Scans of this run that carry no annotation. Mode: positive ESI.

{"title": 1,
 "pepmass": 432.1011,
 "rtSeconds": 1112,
 "x": [369.112, 130.951, 370.178, 412.967, 388.222, 385.118, 414.018, 415.020, 430.172, 384.138],
 "rel_int": [999, 599, 276, 238, 210, 91, 77, 74, 71, 60]}

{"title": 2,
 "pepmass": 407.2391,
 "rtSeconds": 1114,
 "x": [360.126, 361.133],
 "rel_int": [999, 269]}

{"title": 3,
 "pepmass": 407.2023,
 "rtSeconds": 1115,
 "x": [360.057, 361.137],
 "rel_int": [999, 277]}

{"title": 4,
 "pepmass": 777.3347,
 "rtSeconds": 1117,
 "x": [497.194, 653.207, 357.192, 373.028, 406.268, 733.147, 339.233, 758.447, 479.161, 654.315, 734.369, 775.244, 392.233, 337.086, 355.038, 759.321, 498.238, 358.168, 767.912, 761.253, 435.122, 368.267],
 "rel_int": [999, 869, 800, 605, 530, 511, 418, 361, 338, 305, 286, 282, 248, 231, 210, 169, 168, 161, 155, 146, 144, 140]}

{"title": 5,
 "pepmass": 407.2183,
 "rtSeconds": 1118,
 "x": [360.134, 361.189, 407.222],
 "rel_int": [999, 273, 47]}

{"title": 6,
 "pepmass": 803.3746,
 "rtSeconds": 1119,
 "x": [453.077, 454.112, 427.154, 357.021, 523.091, 339.107, 428.202, 355.032, 801.343, 406.225, 784.187, 409.073, 405.394, 705.171, 358.276],
 "rel_int": [999, 263, 215, 209, 177, 102, 71, 69, 59, 57, 52, 51, 44, 42, 41]}

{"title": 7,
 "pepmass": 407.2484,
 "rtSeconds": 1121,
 "x": [360.168, 361.110],
 "rel_int": [999, 269]}

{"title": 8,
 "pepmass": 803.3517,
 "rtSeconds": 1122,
 "x": [453.155, 454.115, 357.105, 427.195, 523.128, 339.127, 505.163, 406.168, 355.300, 358.228, 409.086, 704.971, 428.257, 675.238, 524.242, 455.111],
 "rel_int": [999, 295, 264, 199, 130, 96, 67, 61, 56, 52, 51, 49, 48, 45, 44, 44]}

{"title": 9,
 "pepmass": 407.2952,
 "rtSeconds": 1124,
 "x": [360.193, 361.138, 362.233],
 "rel_int": [999, 242, 49]}

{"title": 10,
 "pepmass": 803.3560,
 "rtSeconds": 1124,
 "x": [453.091, 454.145, 427.088, 357.118, 523.101, 339.204, 355.123, 356.427, 455.159, 505.161, 428.347, 172.943, 358.180, 705.302],
 "rel_int": [999, 256, 208, 164, 122, 80, 59, 49, 48, 47, 46, 42, 42, 40]}

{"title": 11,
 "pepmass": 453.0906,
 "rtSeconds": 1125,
 "x": [355.009, 173.060, 356.172, 98.998, 154.923, 111.148, 141.104, 127.046, 125.124, 434.956, 112.984],
 "rel_int": [999, 657, 226, 208, 128, 127, 67, 60, 56, 56, 53]}

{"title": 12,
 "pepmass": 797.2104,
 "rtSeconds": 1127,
 "x": [453.098, 454.092, 699.398, 700.420, 741.312, 345.223, 401.187, 591.118],
 "rel_int": [999, 138, 137, 68, 56, 51, 46, 40]}

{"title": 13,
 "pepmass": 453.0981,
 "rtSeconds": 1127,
 "x": [355.057, 172.880, 98.980, 356.135, 154.867, 97.086, 125.156, 126.948, 196.919, 139.080, 435.272, 182.848, 113.115, 168.971],
 "rel_int": [999, 772, 220, 145, 109, 71, 65, 64, 55, 55, 52, 52, 48, 43]}

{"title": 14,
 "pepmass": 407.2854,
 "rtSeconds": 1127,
 "x": [360.078, 361.168, 362.236],
 "rel_int": [999, 267, 42]}

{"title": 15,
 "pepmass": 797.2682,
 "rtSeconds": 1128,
 "x": [453.033, 454.089, 699.404, 700.460, 401.167, 741.250, 345.158, 355.036],
 "rel_int": [999, 186, 153, 66, 63, 57, 51, 50]}

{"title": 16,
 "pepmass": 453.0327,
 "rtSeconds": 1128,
 "x": [355.048, 172.963, 99.009, 356.165, 154.898, 111.113, 125.130, 127.017, 139.076, 435.133, 168.985, 113.129],
 "rel_int": [999, 735, 201, 166, 134, 122, 73, 71, 65, 60, 42, 41]}

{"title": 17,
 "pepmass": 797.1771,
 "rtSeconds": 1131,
 "x": [453.141, 699.383, 454.083, 700.565, 401.235, 741.237, 355.108, 345.279],
 "rel_int": [999, 133, 132, 74, 61, 53, 51, 43]}

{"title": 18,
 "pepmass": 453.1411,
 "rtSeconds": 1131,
 "x": [354.994, 172.956, 98.950, 155.009, 356.150, 111.138, 125.077, 435.076, 113.097, 127.005, 168.921, 182.979, 153.020, 196.981, 141.104],
 "rel_int": [999, 785, 227, 147, 136, 111, 105, 81, 70, 62, 59, 51, 49, 45, 44]}

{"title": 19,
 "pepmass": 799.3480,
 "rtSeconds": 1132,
 "x": [453.123, 454.036, 699.482, 345.130, 700.426, 401.200, 741.222, 591.142, 354.985],
 "rel_int": [999, 234, 122, 52, 51, 50, 45, 41, 41]}

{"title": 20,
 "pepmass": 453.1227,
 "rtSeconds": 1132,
 "x": [355.022, 172.961, 356.139, 98.922, 154.870, 125.114, 97.115, 168.919, 140.859, 127.072, 113.060, 139.133],
 "rel_int": [999, 709, 210, 207, 109, 89, 74, 66, 66, 63, 57, 51]}

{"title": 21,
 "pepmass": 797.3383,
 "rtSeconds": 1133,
 "x": [453.066, 454.093, 699.471, 700.455, 741.224, 401.194, 345.250, 355.046],
 "rel_int": [999, 181, 135, 66, 58, 57, 51, 45]}

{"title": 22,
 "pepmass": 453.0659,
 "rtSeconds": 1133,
 "x": [355.044, 172.952, 99.085, 356.197, 111.077, 155.006, 97.056, 125.013, 183.020, 435.110, 113.148, 141.121, 169.005, 127.142],
 "rel_int": [999, 723, 219, 143, 133, 122, 73, 72, 71, 70, 66, 63, 62, 59]}

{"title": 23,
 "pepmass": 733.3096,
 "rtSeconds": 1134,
 "x": [453.024, 357.118, 339.091, 358.178, 454.117, 435.132, 355.007, 635.176, 340.209, 173.035, 154.968, 210.985],
 "rel_int": [999, 961, 412, 214, 182, 136, 133, 99, 71, 51, 49, 40]}

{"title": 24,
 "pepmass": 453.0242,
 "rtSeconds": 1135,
 "x": [355.104, 172.942, 99.033, 356.261, 154.891, 97.052, 111.035, 197.205, 138.983, 337.129, 183.135, 435.287, 153.012, 169.156],
 "rel_int": [999, 914, 298, 232, 162, 145, 139, 80, 51, 51, 51, 47, 47, 41]}

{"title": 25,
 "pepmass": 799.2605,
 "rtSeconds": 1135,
 "x": [453.097, 454.161, 699.338, 700.398, 401.272, 345.220, 355.138, 741.182],
 "rel_int": [999, 211, 120, 58, 53, 46, 44, 40]}

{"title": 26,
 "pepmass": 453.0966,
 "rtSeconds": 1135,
 "x": [355.047, 172.908, 356.041, 98.926, 155.182, 125.052, 97.126, 127.043, 138.997, 113.024, 435.204, 153.102, 140.996, 196.824, 169.189],
 "rel_int": [999, 712, 272, 252, 97, 84, 82, 77, 75, 72, 66, 52, 50, 46, 41]}

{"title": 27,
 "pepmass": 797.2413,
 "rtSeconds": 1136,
 "x": [453.036, 454.119, 699.352, 401.213, 345.251, 700.325, 741.238],
 "rel_int": [999, 190, 131, 59, 59, 55, 51]}

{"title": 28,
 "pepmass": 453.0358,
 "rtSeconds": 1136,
 "x": [355.044, 172.875, 98.962, 356.155, 154.873, 111.129, 97.025, 125.046, 113.100, 435.129, 141.092, 183.057, 139.101, 127.104, 169.027],
 "rel_int": [999, 796, 236, 181, 114, 107, 80, 67, 56, 55, 54, 54, 49, 49, 46]}

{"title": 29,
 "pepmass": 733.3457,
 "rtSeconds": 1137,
 "x": [453.023, 357.079, 339.083, 358.162, 454.149, 435.191, 355.128, 635.059, 340.104, 172.940],
 "rel_int": [999, 946, 373, 195, 179, 98, 94, 65, 64, 52]}

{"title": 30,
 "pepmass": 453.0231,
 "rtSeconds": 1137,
 "x": [355.132, 172.996, 98.902, 356.170, 154.998, 139.110, 125.120, 113.043, 111.105, 127.105, 183.023, 167.082],
 "rel_int": [999, 761, 197, 147, 132, 81, 81, 77, 68, 58, 53, 45]}

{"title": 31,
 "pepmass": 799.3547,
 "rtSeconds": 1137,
 "x": [453.058, 454.102, 699.388, 700.362, 345.193, 401.295, 741.159, 355.066],
 "rel_int": [999, 232, 118, 56, 54, 46, 41, 41]}

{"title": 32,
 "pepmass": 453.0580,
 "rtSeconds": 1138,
 "x": [355.007, 172.951, 98.934, 356.047, 155.039, 97.127, 125.153, 141.042, 435.245, 113.084, 127.086, 139.118],
 "rel_int": [999, 745, 229, 212, 146, 75, 71, 68, 57, 51, 47, 46]}

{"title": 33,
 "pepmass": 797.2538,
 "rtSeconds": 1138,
 "x": [453.116, 454.177, 699.363, 700.455, 401.170, 345.154, 741.158, 591.094],
 "rel_int": [999, 149, 141, 67, 61, 55, 54, 42]}

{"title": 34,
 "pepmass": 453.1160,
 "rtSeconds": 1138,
 "x": [355.050, 172.935, 356.049, 99.003, 154.956, 111.140, 97.091, 126.983, 125.118, 112.989, 168.948, 182.953, 141.088, 139.047, 435.171, 196.995, 153.110],
 "rel_int": [999, 876, 216, 192, 133, 119, 84, 76, 69, 67, 62, 49, 49, 46, 46, 46, 45]}

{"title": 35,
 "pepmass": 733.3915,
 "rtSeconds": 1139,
 "x": [357.107, 453.066, 339.030, 454.167, 358.133, 435.090, 355.023, 634.992, 340.194, 172.942],
 "rel_int": [999, 974, 334, 206, 163, 127, 93, 82, 78, 55]}

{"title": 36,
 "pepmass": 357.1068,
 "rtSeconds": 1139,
 "x": [169.114, 339.213, 127.010, 141.008, 155.046, 225.046, 182.909, 113.088, 111.123, 211.149, 196.974, 167.006, 125.068, 114.128, 226.159, 196.195, 83.105, 152.979, 139.148, 340.247, 184.031, 338.100],
 "rel_int": [999, 844, 775, 599, 593, 568, 522, 492, 391, 391, 310, 169, 159, 139, 132, 123, 119, 87, 78, 73, 62, 60]}

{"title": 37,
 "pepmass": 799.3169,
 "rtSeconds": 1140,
 "x": [453.019, 454.168, 699.341, 345.224, 700.315, 401.279, 741.224, 591.139],
 "rel_int": [999, 241, 121, 57, 55, 46, 42, 41]}

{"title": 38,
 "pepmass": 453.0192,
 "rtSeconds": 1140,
 "x": [355.019, 172.938, 356.197, 98.973, 155.034, 111.141, 125.101, 97.048, 139.010, 435.260, 169.140, 113.028, 127.145, 183.012],
 "rel_int": [999, 787, 262, 214, 134, 129, 71, 60, 55, 54, 51, 47, 47, 43]}

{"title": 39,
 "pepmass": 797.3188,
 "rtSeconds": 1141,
 "x": [453.050, 454.084, 699.351, 700.437, 401.176, 741.252, 345.201, 343.211],
 "rel_int": [999, 178, 141, 67, 62, 55, 52, 42]}

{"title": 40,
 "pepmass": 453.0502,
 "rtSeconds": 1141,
 "x": [355.011, 172.923, 98.913, 356.175, 155.108, 111.039, 113.114, 125.048, 435.096, 97.043, 169.119, 141.091, 183.001, 127.161, 139.022],
 "rel_int": [999, 810, 223, 204, 140, 138, 80, 74, 72, 66, 65, 61, 60, 51, 42]}

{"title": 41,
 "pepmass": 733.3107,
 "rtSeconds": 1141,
 "x": [357.139, 453.069, 339.120, 454.107, 358.145, 635.244, 435.129, 355.004, 340.045, 173.002, 182.964, 169.091],
 "rel_int": [999, 975, 387, 205, 179, 98, 95, 90, 52, 45, 44, 41]}

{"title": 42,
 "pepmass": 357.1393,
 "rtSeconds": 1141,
 "x": [85.102, 155.040, 127.028, 182.974, 339.025, 169.037, 112.944, 99.080, 141.174, 197.148, 211.012, 94.961, 153.055, 184.033, 168.120, 195.123, 299.240, 340.199, 253.195, 155.875, 78.063, 225.013],
 "rel_int": [999, 881, 867, 817, 783, 546, 525, 494, 492, 413, 361, 141, 124, 112, 82, 74, 66, 64, 58, 56, 54, 52]}

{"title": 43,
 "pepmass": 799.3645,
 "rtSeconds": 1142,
 "x": [453.070, 454.115, 699.352, 700.382, 741.247, 345.229, 401.277],
 "rel_int": [999, 256, 120, 62, 57, 49, 44]}

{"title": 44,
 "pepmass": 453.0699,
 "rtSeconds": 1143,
 "x": [355.017, 172.945, 356.170, 98.960, 111.041, 155.018, 127.145, 125.079, 435.132, 97.071, 196.982, 141.052, 182.892, 139.075, 210.939],
 "rel_int": [999, 852, 308, 286, 149, 135, 105, 101, 95, 81, 75, 62, 47, 44, 42]}

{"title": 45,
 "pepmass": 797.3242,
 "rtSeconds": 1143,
 "x": [453.043, 454.112, 699.511, 700.399, 401.193, 345.237, 355.097, 591.084, 741.213],
 "rel_int": [999, 184, 122, 68, 60, 48, 48, 47, 47]}

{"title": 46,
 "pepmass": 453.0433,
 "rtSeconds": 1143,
 "x": [354.981, 172.963, 98.996, 356.089, 154.926, 125.151, 141.067, 153.070, 113.069, 168.873, 127.050, 197.021],
 "rel_int": [999, 885, 242, 235, 163, 83, 73, 63, 62, 61, 60, 52]}

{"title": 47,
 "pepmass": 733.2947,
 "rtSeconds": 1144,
 "x": [357.101, 453.022, 339.130, 358.192, 454.179, 355.041, 435.075, 340.082, 635.334, 196.972, 155.072],
 "rel_int": [999, 949, 352, 189, 177, 128, 110, 68, 52, 50, 41]}

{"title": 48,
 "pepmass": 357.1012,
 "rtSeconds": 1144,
 "x": [77.050, 339.063, 85.081, 154.932, 113.100, 127.053, 99.071, 141.103, 182.989, 196.959, 169.124, 211.167, 212.043, 153.046, 97.005, 139.032, 281.028, 124.945, 225.045],
 "rel_int": [999, 388, 347, 288, 284, 277, 254, 248, 225, 205, 165, 140, 96, 84, 64, 61, 52, 40, 40]}

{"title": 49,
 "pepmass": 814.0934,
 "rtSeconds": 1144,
 "x": [797.317, 796.679, 795.248],
 "rel_int": [999, 450, 224]}

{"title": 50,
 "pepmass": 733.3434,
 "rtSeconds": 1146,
 "x": [453.067, 357.047, 339.059, 454.090, 358.100, 435.185, 355.075, 340.106, 635.207, 172.995, 183.011],
 "rel_int": [999, 867, 389, 211, 200, 108, 104, 84, 59, 49, 42]}

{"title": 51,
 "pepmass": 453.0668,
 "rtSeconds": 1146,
 "x": [172.969, 355.125, 99.026, 356.201, 111.102, 155.063, 113.108, 434.999, 436.288, 183.036, 125.057, 169.114, 127.157, 173.987],
 "rel_int": [999, 976, 290, 289, 164, 88, 76, 74, 73, 68, 58, 55, 44, 41]}

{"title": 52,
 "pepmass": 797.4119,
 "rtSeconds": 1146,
 "x": [453.007, 454.073, 699.474, 700.397, 355.016, 401.213, 345.205, 741.292, 343.275],
 "rel_int": [999, 190, 135, 69, 54, 51, 49, 47, 41]}

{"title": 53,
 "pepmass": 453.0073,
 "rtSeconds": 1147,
 "x": [354.998, 172.919, 98.956, 356.133, 155.026, 111.112, 125.143, 97.068, 435.106, 127.078, 113.071, 183.091, 196.963, 168.928, 139.155, 153.109],
 "rel_int": [999, 778, 207, 156, 154, 112, 79, 71, 70, 69, 62, 52, 48, 46, 46, 41]}

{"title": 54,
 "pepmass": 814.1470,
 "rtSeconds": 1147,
 "x": [797.378, 796.728, 795.315],
 "rel_int": [999, 296, 184]}

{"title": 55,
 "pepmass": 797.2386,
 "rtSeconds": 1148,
 "x": [452.995, 699.392, 454.145, 345.260, 355.031, 401.240, 700.378],
 "rel_int": [999, 153, 126, 82, 45, 43, 42]}

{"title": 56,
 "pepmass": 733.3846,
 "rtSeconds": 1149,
 "x": [453.079, 357.156, 339.127, 454.058, 358.101, 435.160, 355.037, 340.214, 173.055, 635.280, 356.163],
 "rel_int": [999, 842, 348, 222, 162, 123, 98, 61, 52, 47, 41]}

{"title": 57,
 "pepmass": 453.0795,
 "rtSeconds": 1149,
 "x": [354.978, 172.947, 98.977, 111.127, 356.003, 154.967, 127.083, 97.072, 141.055, 168.930, 125.164, 435.278, 196.845, 153.108, 139.077, 183.079],
 "rel_int": [999, 881, 321, 198, 167, 158, 83, 78, 78, 60, 55, 51, 50, 48, 47, 40]}

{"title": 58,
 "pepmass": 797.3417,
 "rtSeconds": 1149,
 "x": [453.080, 454.142, 699.309, 700.362, 741.110, 401.315, 345.231, 355.119],
 "rel_int": [999, 178, 129, 58, 53, 52, 50, 42]}

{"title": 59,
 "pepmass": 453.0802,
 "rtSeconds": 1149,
 "x": [355.003, 172.968, 98.978, 356.113, 154.940, 111.124, 125.166, 141.066, 127.095, 435.093, 169.098, 113.123, 139.094],
 "rel_int": [999, 742, 200, 169, 122, 110, 76, 74, 59, 53, 49, 43, 43]}

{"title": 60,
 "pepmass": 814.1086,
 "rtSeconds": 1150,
 "x": [797.277, 796.524, 795.208],
 "rel_int": [999, 317, 269]}

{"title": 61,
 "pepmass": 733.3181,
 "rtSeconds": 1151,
 "x": [453.059, 357.125, 339.111, 454.155, 358.128, 355.001, 435.176, 340.083, 635.223, 168.986, 154.994, 172.978],
 "rel_int": [999, 953, 343, 208, 202, 121, 108, 76, 53, 50, 46, 45]}

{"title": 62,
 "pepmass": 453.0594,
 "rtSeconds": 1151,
 "x": [172.984, 354.992, 99.001, 356.130, 155.086, 125.164, 127.037, 152.860, 140.814, 211.044, 139.131, 196.808],
 "rel_int": [999, 973, 276, 193, 186, 110, 78, 64, 62, 53, 51, 47]}

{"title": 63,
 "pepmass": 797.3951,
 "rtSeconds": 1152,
 "x": [453.157, 454.115, 699.282, 700.455, 401.230, 741.298, 355.142, 345.269, 343.191],
 "rel_int": [999, 163, 140, 67, 65, 47, 47, 45, 43]}

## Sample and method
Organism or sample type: Natranaeroarchaeum aerophilus
Mass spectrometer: LTQ XL
Study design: Intact polar lipids of halo(alkali)philic archaea from hypersaline lakes were profiled, one run per strain. The design is a survey of lipid composition across species, with no experimental treatment.
Sample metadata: setting: hypersaline lake isolate; material: archaeal biomass lipid extract
Dataset: Lipidome of archaea From Hypersaline Lakes2
Repository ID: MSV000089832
